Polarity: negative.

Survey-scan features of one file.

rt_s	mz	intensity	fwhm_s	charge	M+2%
315	987.109	1.1e2	7	-	-
315	1033.094	1.1e2	4	-	-
315	1031.095	8.5e1	4	-	-
315	462.875	8.3e1	4	-	-
315	1017.092	7.1e1	4	-	-
315	460.076	6.3e1	5	-	-
315	1019.089	5.0e1	4	-	-
315	563.015	4.1e1	4	-	-
316	520.014	1.3e2	5	-	-
316	566.014	9.0e1	6	-	-
316	665.938	6.3e1	4	-	-
316	667.936	3.7e1	5	-	-
316	565.025	3.3e1	4	-	-
317	593.092	3.8e2	7	-	-
321	795.306	2.4e2	4	1	-
321	927.297	2.2e2	3	-	-
321	733.306	1.0e2	3	1	-
321	751.317	3.6e1	4	-	-
321	161.893	3.1e1	6	-	-
321	717.238	3.1e1	5	-	-
322	777.295	8.0e1	5	-	-
322	868.264	4.3e1	5	-	-
322	164.895	3.7e1	68	-	-
326	901.279	8.7e1	6	-	-
326	714.161	5.1e1	3	-	-
326	156.895	3.7e1	20	-	-
331	159.894	5.0e1	56	-	-
332	901.262	3.2e1	6	-	-
333	642.099	1.2e3	4	1	22
333	728.027	6.0e2	4	1	62
333	509.098	3.4e2	3	-	-
333	658.098	1.4e2	5	-	-
333	721.024	1.0e2	5	-	-
333	627.546	4.3e1	4	-	-
333	831.940	4.2e1	4	-	-
334	626.101	2.3e4	3	1	14
334	596.130	3.9e2	3	1	-
334	451.070	1.2e2	3	-	-
334	834.289	4.4e1	4	-	-
336	461.107	6.3e2	5	-	-
337	957.303	2.0e2	4	-	-
337	788.149	5.6e1	4	-	-
337	731.214	5.2e1	10	-	-
337	146.897	2.7e1	46	-	-
339	600.106	4.5e1	4	-	-
340	653.109	2.6e2	4	-	-
340	875.163	2.0e2	4	-	-
341	719.274	4.1e1	10	-	-
341	757.145	3.2e1	5	-	-
343	160.892	4.9e1	60	-	-
344	591.169	1.5e3	4	1	-
344	693.097	1.6e2	4	1	-
346	162.893	7.3e1	89	-	-
346	156.894	4.2e1	100	-	-
346	715.210	3.1e1	4	-	-
347	626.101	2.2e3	4	1	-
347	642.097	6.7e2	5	1	24
347	638.162	6.1e1	4	-	-
347	744.025	2.8e1	10	-	-
348	769.155	2.0e2	7	1	-
349	893.176	1.1e2	5	-	-
352	804.165	5.4e1	5	-	-
353	640.117	7.4e2	4	-	-
353	656.113	4.5e2	4	1	25
353	558.161	2.4e2	4	1	-
353	653.102	4.6e1	4	-	-
354	161.893	3.0e1	28	-	-
355	1163.418	1.6e2	5	-	-
355	983.349	3.1e1	5	-	-
356	430.121	2.0e2	4	-	-
358	976.204	9.8e1	5	-	-
358	1196.376	6.4e1	5	-	-
358	1095.375	6.2e1	5	-	-
358	809.306	2.6e1	5	-	-
359	478.097	4.6e3	4	-	-
359	476.447	2.3e3	4	-	-
359	1486.261	2.0e3	4	-	-
359	1488.258	1.7e3	4	1	-
359	953.224	1.5e3	4	-	-
359	1009.143	8.9e2	4	1	70
359	556.069	7.3e2	4	-	-
359	1284.425	7.1e2	4	-	-
359	955.226	5.8e2	4	-	-
359	1006.136	5.7e2	4	1	42
359	480.111	5.4e2	5	-	-
359	1485.257	4.4e2	4	-	-
359	1491.261	4.3e2	4	-	-
359	603.991	3.5e2	5	-	-
359	601.990	3.0e2	5	-	-
359	477.492	2.7e2	4	-	-
359	1013.140	2.6e2	5	1	57
359	600.993	2.3e2	5	-	-
359	602.992	2.3e2	7	-	-
359	873.268	2.2e2	4	-	-
359	605.994	2.0e2	4	-	-
359	597.995	1.9e2	5	-	-
359	1002.139	1.7e2	3	-	-
359	477.762	1.7e2	4	-	-
359	599.994	1.5e2	5	-	-
359	1001.155	1.4e2	4	-	-
359	1059.123	1.4e2	5	1	-
359	1075.103	1.1e2	4	-	-
359	1017.145	8.7e1	4	-	-
359	476.899	7.8e1	3	-	-
359	1062.113	7.0e1	5	1	-
359	479.008	6.1e1	5	-	-
359	1504.257	6.0e1	4	-	-
359	577.032	6.0e1	6	-	-
359	428.105	4.8e1	4	-	-
359	290.984	4.3e1	4	-	-
360	492.106	9.2e2	6	1	22
360	575.028	1.8e2	6	-	-
360	1292.322	1.7e2	5	-	-
360	1047.111	6.9e1	4	-	-
360	629.990	2.5e1	4	-	-
361	532.032	2.8e2	5	1	60
362	554.083	5.8e1	4	-	-
362	719.258	3.0e1	6	-	-
364	158.895	2.7e1	13	-	-
365	815.202	2.0e2	7	1	-
365	161.895	3.5e1	9	-	-
365	808.304	2.6e1	4	-	-
366	653.111	8.8e1	10	-	-
367	686.117	2.1e3	4	1	19
367	788.043	1.2e2	3	-	-
367	522.107	7.3e1	5	-	-
368	158.891	3.5e1	4	-	-
369	656.110	6.4e1	5	-	-
371	524.066	3.3e3	5	1	-
371	540.066	7.6e2	5	1	20
371	693.095	3.2e2	6	-	-
371	737.069	1.4e2	5	-	-
371	625.995	1.1e2	5	-	-
371	753.259	9.0e1	4	-	-
371	765.049	3.4e1	4	-	-
371	618.989	3.2e1	7	-	-
372	591.167	3.6e3	5	1	10
372	736.080	1.6e2	4	-	-
372	695.092	1.5e2	4	-	-
372	691.097	1.1e2	5	-	-
372	367.103	9.0e1	6	-	-
372	1183.348	5.5e1	3	-	-
373	836.996	2.6e1	6	-	-
376	670.131	1.7e2	5	-	-
376	654.134	1.6e2	5	-	-
376	656.129	3.9e1	8	-	-
378	551.078	1.9e2	5	-	-
378	672.129	3.9e1	5	-	-
382	829.218	5.6e1	7	-	-
383	799.209	1.8e2	8	1	-
383	554.134	5.4e1	5	-	-
384	161.893	3.6e1	57	-	-
385	686.118	3.4e2	5	1	16
386	799.053	8.2e1	7	1	-
386	702.962	2.6e1	6	-	-
387	700.136	9.1e3	6	1	14
387	802.060	3.4e2	6	1	56
387	699.126	1.7e2	5	-	-
387	748.116	6.0e1	5	-	-
387	795.060	5.6e1	5	1	-
387	903.974	3.8e1	4	-	-
387	756.053	3.6e1	5	-	-
387	702.791	3.0e1	7	-	-
388	716.131	3.3e1	9	-	-
390	667.124	9.5e1	7	1	22
392	146.898	2.7e1	49	-	-
393	160.892	4.8e1	17	-	-
394	896.207	4.6e1	7	1	-
398	577.267	4.1e1	4	-	-
399	158.893	3.7e1	29	-	-
400	554.083	6.9e1	8	1	-
401	164.893	3.8e1	28	-	-
403	700.134	8.5e2	7	1	-
403	804.054	2.5e1	6	-	-
404	160.891	4.6e1	6	-	-
404	786.070	2.8e1	5	-	-
405	684.143	3.7e2	7	1	24
405	668.149	3.2e2	7	1	26
406	702.136	1.9e2	7	1	11
406	156.892	4.4e1	7	-	-
409	714.151	9.8e1	6	1	-
412	516.159	6.9e1	7	-	-
413	159.891	3.7e1	8	-	-
420	162.893	6.5e1	87	-	-
420	329.231	4.5e1	9	-	-
425	156.894	3.8e1	15	-	-
428	684.144	6.0e1	8	-	-
437	698.159	3.9e2	10	1	20
437	682.165	2.5e2	10	1	-
437	599.105	9.4e1	6	-	-
438	701.164	3.4e1	7	-	-
438	161.893	3.2e1	51	-	-
439	160.893	4.8e1	65	-	-
441	598.104	3.4e2	10	-	-
441	600.103	6.9e1	9	-	-
453	158.890	3.0e1	6	-	-
454	146.898	2.9e1	44	-	-
458	698.165	5.8e1	13	1	-
459	682.166	3.1e1	6	-	-
465	156.894	3.8e1	136	-	-
467	582.112	4.7e1	13	-	-
469	164.893	3.8e1	69	-	-
479	161.895	2.8e1	5	-	-
488	122.969	3.8e1	78	-	-
488	164.896	3.3e1	6	-	-
488	327.213	2.9e1	16	-	-
490	158.894	3.2e1	50	-	-
491	162.892	6.7e1	65	-	-
491	160.892	4.6e1	78	-	-
491	161.892	2.9e1	12	-	-
495	161.895	2.5e1	7	-	-
497	115.922	3.1e1	36	-	-
500	161.895	2.5e1	7	-	-
503	159.895	3.5e1	9	-	-
504	164.895	2.8e1	13	-	-
513	164.893	3.3e1	31	-	-
514	200.893	3.1e1	22	-	-
516	159.893	3.5e1	28	-	-
516	146.899	3.0e1	120	-	-
516	115.919	2.7e1	15	-	-
518	161.892	3.1e1	33	-	-
544	160.892	3.8e1	62	-	-
544	164.894	2.8e1	10	-	-
549	530.083	6.9e1	18	-	-
549	635.012	2.7e1	5	-	-
551	164.896	2.5e1	10	-	-
557	158.890	2.7e1	9	-	-
559	200.893	3.1e1	39	-	-
563	331.246	4.1e1	16	-	-
564	162.892	5.3e1	192	-	-
567	122.969	3.7e1	100	-	-
581	200.894	2.8e1	10	-	-
582	368.974	2.5e1	19	-	-
589	161.894	2.6e1	29	-	-
599	158.895	3.1e1	7	-	-
601	200.893	3.5e1	50	-	-
603	156.894	3.4e1	35	-	-
606	161.892	2.6e1	20	-	-
612	160.892	3.6e1	32	-	-
623	164.893	3.1e1	45	-	-
631	160.890	3.4e1	22	-	-
632	144.893	2.7e1	23	-	-
638	159.891	3.0e1	14	-	-
638	100.933	2.7e1	89	-	-
639	160.893	3.4e1	65	-	-
640	562.314	9.1e1	12	-	-
640	502.290	4.9e1	15	-	-
640	474.261	3.3e1	12	-	-
647	100.968	9.5e1	536	-	-
649	200.894	3.3e1	9	-	-
652	593.271	2.6e1	13	-	-
661	200.893	3.5e1	15	-	-
661	159.894	2.8e1	18	-	-
665	200.890	3.1e1	10	-	-
672	564.333	7.4e1	7	-	-
685	476.279	1.6e2	9	-	-
688	564.329	3.9e2	8	1	-
688	504.309	1.9e2	7	1	-
693	595.286	2.6e1	14	-	-
697	161.896	2.5e1	7	-	-
699	156.894	2.7e1	21	-	-
701	476.277	3.6e1	7	-	-
707	265.146	6.1e1	18	1	-
709	158.892	2.7e1	17	-	-
721	595.287	7.0e1	12	1	-
723	452.277	8.4e1	8	1	-
725	480.305	7.4e1	9	1	-
726	540.329	1.6e2	9	1	-
726	480.313	1.1e2	8	1	-
726	200.892	4.7e1	69	-	-
732	122.969	3.5e1	93	-	-
741	159.895	2.6e1	27	-	-
745	478.293	3.3e1	8	-	-
748	566.346	1.4e2	8	1	-
748	506.319	4.9e1	9	-	-
750	100.934	3.0e1	38	-	-
758	485.282	8.6e1	34	-	-
759	160.891	2.5e1	23	-	-
761	486.286	3.4e1	31	-	-
780	160.893	3.0e1	56	-	-
783	311.171	2.7e1	10	-	-
788	571.286	1.0e2	15	1	-
796	200.890	3.8e1	14	-	-
805	162.893	3.1e1	29	-	-
807	309.176	2.7e1	27	-	-
821	568.360	2.6e1	8	-	-
822	200.893	4.9e1	46	-	-
834	162.894	3.0e1	15	-	-
841	223.029	3.4e1	6	-	-
858	122.969	2.6e1	73	-	-
861	162.892	3.2e1	18	-	-
862	271.228	9.0e1	10	-	-
863	200.894	3.3e1	19	-	-
871	655.423	4.6e1	7	-	-
876	162.895	3.1e1	14	-	-
891	160.891	2.5e1	65	-	-
892	285.241	3.4e1	5	-	-
893	200.890	3.0e1	12	-	-
900	713.177	2.8e1	12	-	-
902	164.894	2.6e1	10	-	-
908	116.926	2.3e2	164	-	-
908	485.287	2.5e1	6	-	-
911	164.893	3.0e1	8	-	-
912	162.893	6.1e1	62	-	-
913	353.198	3.0e1	9	-	-
913	714.189	2.5e1	20	-	-
916	159.893	4.4e1	51	-	-
917	117.926	5.4e1	45	-	-
917	144.893	4.1e1	38	-	-
917	146.898	3.1e1	82	-	-
920	161.896	3.4e1	13	-	-
921	485.280	2.5e1	10	-	-
924	161.891	2.8e1	26	-	-
925	146.895	3.5e1	9	-	-
925	158.892	3.2e1	27	-	-
927	160.893	6.1e1	58	-	-
927	156.894	3.3e1	12	-	-
927	143.900	2.5e1	39	-	-
930	325.181	2.6e1	6	-	-
931	164.896	3.0e1	29	-	-
932	156.896	3.0e1	9	-	-
938	925.222	3.7e1	33	-	-
941	117.929	4.0e1	8	-	-
943	159.895	2.9e1	14	-	-
943	178.844	2.6e1	23	-	-
947	355.155	4.4e1	7	-	-
947	114.937	2.5e1	49	-	-
948	200.858	2.9e1	24	-	-
951	713.180	4.3e1	31	-	-
954	160.890	2.7e1	5	-	-
955	117.927	3.9e1	15	-	-
955	123.904	2.8e1	45	-	-
958	156.894	2.8e1	18	-	-
960	160.893	3.0e1	14	-	-
961	725.435	3.2e1	4	-	-
967	101.934	3.1e1	41	-	-
967	123.901	2.7e1	5	-	-
968	925.227	4.5e1	38	-	-
968	117.923	3.5e1	7	-	-
976	201.857	2.7e1	8	-	-
977	117.925	4.3e1	80	-	-
989	234.819	2.8e1	9	-	-
996	200.857	1.2e2	88	1	12
996	199.850	6.4e1	27	-	-
999	383.707	4.9e1	42	-	-
1002	182.987	2.7e1	22	-	-
1010	182.987	3.1e1	24	-	-
1018	113.927	3.6e1	108	-	-
1019	925.226	4.7e1	16	-	-
1019	101.934	4.2e1	49	-	-
1019	176.844	2.7e1	9	-	-
1020	115.919	4.0e2	151	-	-
1020	100.933	1.9e2	122	-	-
1020	242.174	4.6e1	4	-	-
1020	397.225	3.3e1	16	-	-
1020	169.877	2.7e1	12	-	-
1020	159.891	2.6e1	5	-	-
1021	713.180	3.5e1	12	-	-
1021	184.866	2.5e1	16	-	-
1022	201.857	3.6e1	44	-	-
1023	184.861	2.6e1	17	-	-
1031	199.851	6.0e1	57	-	-
1031	201.854	2.9e1	16	-	-
1035	485.279	2.8e1	13	-	-
1038	182.990	3.3e1	56	-	-
1039	925.226	3.5e1	11	-	-
1048	293.178	8.6e1	33	-	-
1048	485.285	2.7e1	30	-	-
1049	925.232	3.6e1	12	-	-
1058	167.877	3.0e1	11	-	-
1059	169.877	3.6e1	11	-	-
1061	144.922	2.7e1	13	-	-
1062	520.909	6.1e1	6	-	-
1063	248.960	7.9e1	9	-	-
1063	180.973	3.0e1	7	-	-
1064	316.947	7.9e1	8	-	-
1064	384.937	4.3e1	6	-	-
1065	112.985	1.6e2	70	-	-
1065	158.911	8.9e1	9	-	-
1065	114.936	3.7e1	9	-	-
1065	604.868	3.2e1	5	-	-
1071	122.969	3.1e1	17	-	-
1073	103.921	6.1e1	12	-	-
1074	533.714	3.8e1	7	-	-
1074	391.784	3.3e1	7	-	-
1074	274.855	3.0e1	10	-	-
1075	420.786	5.9e1	9	-	-
1075	173.871	3.9e1	12	-	-
1075	681.571	2.8e1	12	-	-
1076	102.949	1.0e2	11	-	-
1076	453.780	5.1e1	10	-	-
1076	687.634	4.2e1	9	-	-
1076	408.800	3.9e1	10	-	-
1076	572.707	3.5e1	10	-	-
1076	775.553	2.7e1	5	-	-
1076	531.715	2.5e1	9	-	-
1077	352.852	1.6e2	10	-	-
1077	307.856	1.2e2	12	-	-
1077	469.780	6.2e1	10	-	-
1077	496.716	5.1e1	8	1	72
